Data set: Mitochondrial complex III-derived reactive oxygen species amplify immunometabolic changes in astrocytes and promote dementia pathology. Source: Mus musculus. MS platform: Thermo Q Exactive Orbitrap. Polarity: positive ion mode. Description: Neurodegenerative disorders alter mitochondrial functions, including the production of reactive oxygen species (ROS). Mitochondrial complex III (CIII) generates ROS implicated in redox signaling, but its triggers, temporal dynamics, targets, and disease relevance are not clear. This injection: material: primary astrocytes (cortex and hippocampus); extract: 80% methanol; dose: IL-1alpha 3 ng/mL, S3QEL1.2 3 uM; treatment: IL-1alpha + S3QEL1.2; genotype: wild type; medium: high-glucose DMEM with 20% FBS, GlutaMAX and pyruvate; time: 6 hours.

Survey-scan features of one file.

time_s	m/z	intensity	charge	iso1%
580	212.568	5.5e4	-	-
581	233.082	4.2e4	-	-
583	304.087	2.5e5	1	22
583	335.094	1.1e5	-	-
583	329.067	9.2e4	-	-
583	262.072	7.4e4	-	-
583	496.119	6.1e4	-	-
583	290.547	4.7e4	-	-
583	354.128	4.6e4	-	-
583	338.050	4.1e4	-	-
583	166.107	4.0e4	-	-
583	145.097	3.4e4	-	-
583	178.144	3.4e4	-	-
583	392.192	3.2e4	-	-
583	113.046	3.0e4	-	-
583	316.056	2.9e4	-	-
584	276.191	2.3e5	1	13
584	300.592	9.5e4	-	-
584	231.574	9.1e4	-	-
584	343.075	7.7e4	-	-
584	170.062	6.3e4	-	-
584	202.122	3.9e4	-	-
585	203.139	3.7e5	-	-
585	247.166	3.4e5	1	21
585	426.625	3.0e5	2	38
585	491.179	2.9e5	-	-
585	181.570	2.4e5	-	-
585	213.098	1.9e5	-	-
585	70.022	1.9e5	-	-
585	440.135	1.9e5	-	-
585	219.133	1.5e5	-	-
585	205.118	1.5e5	-	-
585	648.203	1.5e5	-	-
585	830.259	1.4e5	-	-
585	520.163	1.4e5	-	-
585	251.088	1.3e5	-	-
585	147.022	1.2e5	-	-
585	600.177	1.2e5	-	-
585	427.625	1.2e5	-	-
585	502.661	1.1e5	-	-
